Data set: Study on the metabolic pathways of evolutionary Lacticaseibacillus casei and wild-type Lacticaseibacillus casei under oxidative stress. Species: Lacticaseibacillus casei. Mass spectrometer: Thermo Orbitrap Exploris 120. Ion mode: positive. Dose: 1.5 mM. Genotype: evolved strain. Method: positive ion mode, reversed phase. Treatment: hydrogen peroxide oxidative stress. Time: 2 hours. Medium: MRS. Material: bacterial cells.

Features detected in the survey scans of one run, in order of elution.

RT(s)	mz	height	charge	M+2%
193	293.191	8.0e6	2	-
193	483.736	4.3e6	-	-
193	456.245	3.9e6	1	-
193	334.479	2.9e6	2	-
193	496.747	2.2e6	-	-
193	544.283	2.1e6	-	-
193	267.985	1.9e6	-	-
193	693.320	1.9e6	-	-
193	371.229	1.4e7	1	-
193	308.687	8.5e6	2	-
193	552.264	5.2e6	2	-
193	387.224	4.2e6	-	-
193	340.192	3.5e6	2	-
193	598.289	2.9e6	2	-
193	610.240	2.6e6	-	-
193	267.784	2.0e6	-	-
193	567.284	1.9e6	-	-
194	310.150	4.2e6	-	-
194	635.304	4.2e6	1	-
194	859.406	4.0e6	2	-
194	274.691	3.7e6	-	-
194	292.139	3.2e6	-	-
194	337.198	3.0e6	2	-
194	449.759	2.8e6	-	-
194	274.942	2.5e6	-	-
194	286.176	1.4e7	1	-
194	443.711	1.2e7	2	-
194	571.309	9.7e6	1	-
194	322.176	3.7e6	-	-
194	886.415	3.2e6	1	-
194	681.358	2.9e6	1	-
194	286.159	2.3e6	-	-
194	555.314	2.3e6	-	-
194	478.719	2.3e6	-	-
194	849.378	2.1e6	-	-
194	424.693	4.3e6	2	-
194	543.281	4.1e6	2	-
194	591.302	4.0e6	2	-
194	470.225	4.0e6	-	-
194	513.789	3.8e6	2	-
194	346.234	2.5e6	-	-
194	554.246	2.1e6	-	-
194	316.212	7.3e6	1	-
194	305.157	6.4e6	-	-
194	561.799	6.0e6	2	-
194	290.189	5.2e6	3	-
194	811.893	4.5e6	2	-
194	352.150	3.7e6	-	-
194	535.767	3.7e6	2	-
194	851.408	2.5e6	2	-
194	750.360	2.0e6	2	-
194	592.784	1.9e6	-	-
195	330.166	8.8e6	1	-
195	114.091	3.6e6	-	-
195	294.145	3.5e6	-	-
195	338.135	3.1e6	-	-
195	814.396	3.0e6	-	-
195	295.165	2.7e6	-	-
195	525.303	2.2e6	-	-
195	315.204	2.1e6	-	-
195	382.161	2.1e6	-	-
195	261.123	9.3e6	1	-
195	774.363	7.4e6	1	28
195	281.113	6.6e6	-	-
195	848.750	4.4e6	3	-
195	665.314	4.1e6	1	-
195	808.416	3.1e6	2	-
195	197.128	2.9e6	-	-
195	388.254	2.8e6	-	-
195	333.160	2.6e6	-	-
195	769.718	2.5e6	3	-
195	659.289	2.2e6	2	-
195	364.719	1.9e6	-	-
195	778.719	1.9e6	3	-
195	672.812	1.9e6	-	-
195	846.881	1.1e7	2	-
195	229.118	8.6e6	-	-
195	300.192	7.7e6	1	-
195	360.223	6.6e6	-	-
195	642.310	6.3e6	1	-
195	721.695	4.0e6	3	-
195	592.282	3.1e6	-	-
195	321.658	2.9e6	-	-
195	322.666	2.9e6	-	-
195	775.714	2.9e6	3	-
195	936.481	2.5e6	-	-
195	618.324	2.0e6	2	-
195	835.742	1.9e6	-	-
196	598.320	7.2e6	1	-
196	468.744	6.3e6	2	-
196	289.646	6.2e6	2	-
196	883.761	2.4e6	3	-
196	211.108	2.1e6	-	-
196	622.559	2.0e6	-	-
196	262.118	1.9e6	-	-
196	500.241	9.0e6	2	-
196	842.901	4.6e6	2	-
196	433.740	4.1e6	2	-
196	417.235	3.2e6	-	-
196	227.139	2.9e6	-	-
196	504.244	2.8e6	1	-
196	399.236	2.7e6	-	-
196	756.876	2.7e6	2	-
196	415.219	2.7e6	-	-
196	204.123	2.6e6	-	-
196	782.866	2.6e6	2	-
196	568.310	2.6e6	-	-
196	682.322	2.3e6	2	-
196	525.290	2.1e6	-	-
196	728.036	2.0e6	3	-
196	342.212	1.9e6	-	-
196	824.411	1.0e7	3	-
196	474.256	9.5e6	1	-
196	669.005	6.1e6	3	-
196	385.730	5.4e6	2	-
196	418.219	4.8e6	2	-
196	623.789	4.3e6	2	-
196	637.323	3.3e6	3	-
196	835.435	3.2e6	1	-
196	373.208	2.4e6	-	-
196	515.283	1.9e6	-	-
196	673.353	7.7e6	-	-
196	265.155	5.5e6	1	-
196	353.164	3.0e6	-	-
196	667.841	2.6e6	2	-
196	663.674	2.0e6	3	-
197	366.208	1.4e7	2	-
197	389.709	2.9e6	2	-
197	596.341	2.7e6	-	-
197	553.301	2.6e6	-	-
197	472.277	2.6e6	-	-
197	191.626	2.5e6	-	-
197	187.144	1.4e7	2	-
197	639.328	1.4e7	2	-
197	440.232	1.3e7	2	-
197	316.223	9.7e6	1	-
197	879.459	9.5e6	1	14
197	345.214	8.3e6	1	-
197	602.646	5.7e6	3	-
197	778.414	5.7e6	1	-
197	332.218	4.7e6	-	-
197	385.245	3.4e6	-	-
197	624.336	2.8e6	-	-
197	116.071	2.6e6	-	-
197	470.298	2.6e6	-	-
197	368.703	2.1e6	2	-
197	373.281	2.0e6	-	-
197	669.358	8.8e6	1	-
197	551.781	8.7e6	2	-
197	874.454	6.2e6	2	-
197	630.328	5.4e6	1	-
197	440.251	3.7e6	-	-
197	450.245	3.7e6	1	-
197	453.162	3.5e6	-	-
197	352.187	2.8e6	-	-
197	854.877	2.3e6	2	-
197	475.239	2.1e6	-	-
197	771.362	2.0e6	3	-
197	938.451	1.9e6	3	-
197	553.804	9.3e6	2	-
197	740.396	4.5e6	1	-
197	685.386	4.3e6	1	-
197	292.692	2.9e6	-	-
197	669.322	2.8e6	2	-
197	499.259	2.6e6	2	-
197	653.861	2.5e6	2	-
197	389.179	2.3e6	-	-
197	564.298	2.2e6	-	-
197	743.358	2.0e6	1	-
198	442.266	1.5e7	1	-
198	295.129	1.3e7	1	-
198	496.265	7.6e6	2	-
198	367.197	7.0e6	1	17
198	306.671	5.4e6	2	-
198	412.254	5.1e6	1	-
198	384.223	5.1e6	1	-
198	549.799	3.6e6	-	-
198	292.129	2.6e6	-	-
198	325.716	2.1e6	-	-
198	824.924	2.1e6	-	-
198	415.256	2.0e6	-	-
198	452.213	2.0e6	-	-
198	838.884	8.9e6	2	-
198	864.459	7.6e6	1	-
198	201.147	5.2e6	2	-
198	803.909	5.0e6	2	-
198	144.081	4.4e6	-	-
198	719.851	3.7e6	2	-
198	724.315	3.5e6	1	-
198	383.193	2.9e6	-	-
198	161.107	2.8e6	-	-
198	383.229	2.7e6	-	-
198	330.213	2.3e6	-	-
198	391.198	2.3e6	-	-
198	773.389	2.1e6	1	-
198	519.256	2.1e6	-	-
198	423.230	2.1e6	-	-
198	427.221	2.0e6	-	-
198	454.230	1.9e6	-	-
198	432.733	1.2e7	2	-
198	553.285	8.5e6	-	-
198	449.240	5.6e6	-	-
198	588.804	4.9e6	2	-
198	401.240	2.3e6	-	-
199	293.148	5.3e6	2	-
199	253.165	3.5e6	-	-
199	454.266	3.3e6	1	-
199	235.108	3.1e6	-	-
199	610.326	2.9e6	2	-
199	553.781	2.8e6	-	-
199	652.834	2.6e6	2	-
199	298.223	2.4e6	-	-
199	564.632	2.0e6	-	-
199	300.156	2.0e6	-	-
199	626.352	6.7e6	1	-
199	326.171	2.9e6	-	-
199	342.190	9.8e6	2	-
199	326.208	6.8e6	1	-
199	237.123	3.6e6	-	-
199	812.417	2.7e6	1	-
199	742.375	2.0e6	-	-
199	451.219	1.9e6	-	-
199	682.371	8.9e6	2	-
199	394.711	8.0e6	2	-
199	548.749	6.6e6	2	-
199	404.249	6.0e6	1	-
199	293.166	3.0e6	-	-
199	741.380	2.2e6	-	-
199	432.280	2.2e6	-	-
199	614.315	2.2e6	-	-
199	287.161	2.1e6	-	-
199	779.860	2.0e6	2	-
200	529.298	1.4e7	1	-
200	262.119	1.2e7	1	-
200	584.284	2.9e6	2	-
200	736.855	1.9e6	2	-
200	857.090	9.0e6	3	-
200	785.879	6.2e6	2	-
200	284.186	5.5e6	3	-
200	580.273	5.1e6	-	-
200	541.298	2.8e6	-	-
200	863.052	2.7e6	3	-
200	650.283	2.2e6	2	-
200	659.326	2.0e6	2	-
200	300.199	1.1e7	2	-
200	349.183	8.2e6	1	-
200	295.165	4.4e6	-	-
200	823.740	3.6e6	3	-
200	672.826	3.4e6	2	-
200	389.254	3.0e6	3	-
200	388.254	2.9e6	-	-
200	425.775	2.6e6	2	-
200	599.390	2.4e6	-	-
200	597.810	2.3e6	-	-
200	366.201	2.2e6	-	-
200	302.653	2.0e6	-	-
201	781.919	1.4e7	2	-
201	511.288	6.9e6	1	-
201	553.335	6.5e6	1	-
201	373.681	6.1e6	2	-
201	277.171	4.8e6	2	-
201	292.192	4.8e6	-	-
201	292.443	3.8e6	-	-
201	608.341	3.3e6	1	-
201	436.229	3.1e6	-	-
201	478.928	2.4e6	3	-
201	846.880	2.4e6	2	-
201	739.850	1.3e7	2	-
201	525.303	7.6e6	1	-
201	634.284	6.9e6	1	-
201	435.225	3.7e6	-	-
201	753.408	3.2e6	2	-
201	276.134	2.8e6	-	-
201	352.187	2.4e6	-	-
201	445.193	2.4e6	-	-
201	306.145	2.4e6	-	-
201	728.858	2.2e6	2	-
201	899.776	2.1e6	3	-
201	704.330	2.0e6	2	-
201	771.864	3.6e6	2	-
201	204.136	3.2e6	2	-
201	559.309	2.5e6	-	-
201	525.267	1.3e7	1	-
201	640.811	8.3e6	2	-
201	278.161	4.1e6	2	-
201	577.300	2.7e6	3	-
201	490.757	2.4e6	2	-
202	227.175	1.4e7	1	-
202	318.203	1.1e7	1	-
202	557.330	8.8e6	1	-
202	474.227	6.0e6	2	-
202	403.255	5.8e6	-	-
202	836.938	4.8e6	2	-
202	493.232	4.7e6	1	-
202	441.788	4.6e6	2	-
202	723.405	2.5e6	-	-
202	407.240	2.3e6	-	-
202	249.123	2.1e6	-	-
202	947.448	6.5e6	1	20
202	580.765	6.2e6	2	-
202	600.336	5.4e6	1	-
202	913.935	3.2e6	2	-
202	358.208	3.0e6	-	-
202	417.235	2.9e6	1	-
202	202.180	2.7e6	-	-
202	500.309	2.4e6	-	-
202	551.762	2.4e6	2	-
202	796.382	2.3e6	1	-
202	555.245	9.1e6	1	9
202	524.775	4.7e6	-	-
202	488.271	4.2e6	1	26
202	639.372	2.9e6	1	-
202	320.189	2.7e6	-	-
202	357.177	2.5e6	-	-
202	752.894	2.4e6	-	-
202	372.177	2.4e6	-	-
202	874.933	2.2e6	2	-
202	773.368	1.9e6	1	-
203	229.155	1.2e7	1	-
203	433.205	6.7e6	1	-
203	780.426	5.6e6	1	-
203	807.437	5.1e6	1	-
203	472.276	3.3e6	1	-
203	560.292	3.2e6	2	-
203	680.312	2.6e6	2	-
203	454.266	2.3e6	-	-
203	265.155	7.8e6	1	-
203	684.356	7.0e6	1	10
203	547.298	6.1e6	1	-
203	501.219	5.9e6	1	-
203	404.222	5.8e6	2	-
203	280.186	4.6e6	3	-
203	541.262	4.3e6	2	-
203	735.331	4.0e6	1	17
203	728.394	3.5e6	1	-
203	638.315	3.3e6	1	-
203	547.252	2.7e6	1	-
203	334.176	2.6e6	-	-
203	386.696	2.2e6	-	-
203	346.197	8.2e6	-	-
203	217.097	7.9e6	1	-
203	594.284	6.6e6	1	-
203	539.319	2.8e6	1	-
203	772.390	2.7e6	-	-
203	537.304	2.5e6	-	-
203	380.218	2.3e6	1	-
203	775.368	1.1e7	2	-
203	374.239	3.4e6	-	-
203	879.938	3.1e6	2	-
203	467.214	2.2e6	-	-
203	479.297	2.1e6	-	-
204	628.331	1.1e7	1	-
204	757.369	9.4e6	2	-
204	360.213	8.8e6	1	-
204	722.318	7.3e6	1	-
204	448.275	6.7e6	1	-
204	477.271	3.7e6	1	-
204	599.391	3.4e6	1	-
204	403.219	3.0e6	-	-
204	309.536	2.4e6	3	-
204	430.266	2.0e6	-	-
204	642.346	8.9e6	1	-
204	243.134	7.7e6	1	-
204	771.390	3.6e6	-	-
204	445.225	3.6e6	2	-
204	336.192	3.3e6	-	-
204	407.732	3.2e6	2	-
204	569.294	2.4e6	-	-
204	731.889	2.1e6	2	-
204	633.325	2.0e6	1	-
204	475.240	2.0e6	-	-
204	263.103	4.7e6	1	-
204	964.469	3.4e6	2	-
204	667.378	8.6e6	1	-
204	552.254	5.6e6	2	-
204	320.161	4.4e6	1	-
204	692.325	4.4e6	1	-
204	297.191	4.4e6	-	-
204	597.289	3.7e6	1	-
204	496.775	3.6e6	2	-
204	810.406	1.9e6	2	-
205	455.214	1.2e7	1	-
205	610.356	1.2e7	1	-
205	393.210	1.1e7	1	-
205	529.298	7.9e6	1	-
205	729.343	4.9e6	2	-
205	432.280	4.6e6	1	-
205	314.217	4.5e6	-	-
205	487.240	3.6e6	1	-
205	546.294	2.9e6	-	-
205	342.249	2.8e6	-	-
205	716.881	2.5e6	2	-
205	428.724	2.3e6	2	-
205	813.437	2.0e6	-	-
205	853.413	1.1e7	2	-
205	330.239	1.1e7	1	-
205	657.357	4.8e6	1	-
205	856.443	3.6e6	1	-
205	594.790	3.6e6	-	-
205	302.150	3.6e6	1	-
